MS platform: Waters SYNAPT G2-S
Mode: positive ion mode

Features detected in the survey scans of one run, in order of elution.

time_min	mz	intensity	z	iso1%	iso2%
3.53	417.100	7.3e2	-	-	-
3.53	187.109	7.3e2	-	-	-
3.53	191.106	6.7e2	-	-	-
3.53	195.066	6.5e2	-	-	-
3.53	206.081	6.0e2	-	-	-
3.53	227.091	5.3e2	-	-	-
3.53	290.122	5.2e2	-	-	-
3.53	169.049	4.8e2	-	-	-
3.53	289.139	4.8e2	-	-	-
3.53	316.102	4.6e2	-	-	-
3.53	190.050	4.4e2	-	-	-
3.53	144.314	4.1e2	-	-	-
3.53	264.124	4.1e2	-	-	-
3.55	326.087	2.0e3	1	19	-
3.55	146.118	1.4e3	-	-	-
3.55	144.363	7.8e2	-	-	-
3.55	114.091	7.2e2	-	-	-
3.55	159.028	6.9e2	-	-	-
3.55	144.403	5.8e2	-	-	-
3.55	144.333	4.6e2	-	-	-
3.55	254.102	4.2e2	-	-	-
3.56	840.158	7.2e2	-	-	-
3.56	144.301	6.5e2	-	-	-
3.56	144.181	6.5e2	-	-	-
3.56	189.074	6.0e2	-	-	-
3.56	308.197	5.3e2	-	-	-
3.56	144.358	4.9e2	-	-	-
3.58	137.070	1.2e3	-	-	-
3.60	144.119	2.0e3	-	-	-
3.60	261.181	1.8e3	1	12	-
3.60	196.083	1.4e3	-	-	-
3.60	636.374	8.1e2	1	41	-
3.60	144.347	8.0e2	-	-	-
3.60	121.039	7.2e2	-	-	-
3.60	144.225	5.0e2	-	-	-
3.62	170.081	1.3e3	-	-	-
3.62	377.050	6.7e2	-	-	-
3.62	181.142	4.1e2	-	-	-
3.63	134.096	1.5e3	-	-	-
3.63	208.133	1.0e3	-	-	-
3.63	155.118	8.3e2	-	-	-
3.63	197.128	8.0e2	-	-	-
3.63	601.185	7.4e2	1	18	-
3.63	222.098	6.8e2	-	-	-
3.63	726.200	6.0e2	1	30	29
3.63	416.264	5.3e2	-	-	-
3.65	688.584	1.5e3	2	42	-
3.65	813.600	1.3e3	2	65	-
3.65	151.112	1.1e3	-	-	-
3.65	751.593	5.9e2	-	-	-
3.65	752.591	4.8e2	-	-	-
3.65	626.581	4.2e2	-	-	-
3.67	102.055	1.7e3	-	-	-
3.67	149.107	1.4e3	-	-	-
3.67	144.415	8.2e2	-	-	-
3.67	161.107	7.4e2	-	-	-
3.67	144.394	6.8e2	-	-	-
3.67	144.331	6.7e2	-	-	-
3.67	144.370	6.6e2	-	-	-
3.67	144.382	6.4e2	-	-	-
3.67	185.128	6.4e2	-	-	-
3.67	252.065	6.3e2	-	-	-
3.68	144.387	9.2e2	-	-	-
3.68	182.058	5.0e2	-	-	-
3.68	775.072	4.7e2	-	-	-
3.70	149.136	8.3e2	-	-	-
3.72	428.188	6.6e2	-	-	-
3.72	181.097	6.5e2	-	-	-
3.74	332.134	1.5e3	-	-	-
3.74	247.201	1.3e3	-	-	-
3.75	177.102	6.3e2	-	-	-
3.80	183.112	8.4e2	-	-	-
3.80	172.108	8.3e2	-	-	-
3.82	175.123	1.0e3	-	-	-
3.82	178.087	4.6e2	-	-	-
3.82	143.118	4.3e2	-	-	-
3.85	171.150	8.5e2	-	-	-
3.85	774.076	5.7e2	-	-	-
3.85	458.471	5.0e2	-	-	-
3.87	120.102	7.8e2	-	-	-
3.87	225.123	7.4e2	-	-	-
3.87	775.077	5.9e2	-	-	-
3.87	398.031	5.6e2	-	-	-
3.88	284.331	1.2e3	-	-	-
3.88	170.063	9.0e2	-	-	-
3.88	188.073	6.8e2	-	-	-
3.88	276.161	4.8e2	-	-	-
3.88	180.088	4.5e2	-	-	-
3.90	180.102	9.7e2	-	-	-
3.90	523.046	4.7e2	-	-	-
3.92	274.118	1.6e3	1	26	-
3.92	152.071	7.5e2	-	-	-
3.92	169.097	4.4e2	-	-	-
3.94	361.365	1.2e3	-	-	-
3.95	157.064	6.2e2	-	-	-
3.95	407.092	4.6e2	-	-	-
3.97	218.138	1.8e3	1	15	-
3.97	305.303	9.8e2	-	-	-
3.97	334.337	4.9e2	-	-	-
3.97	287.160	4.7e2	-	-	-
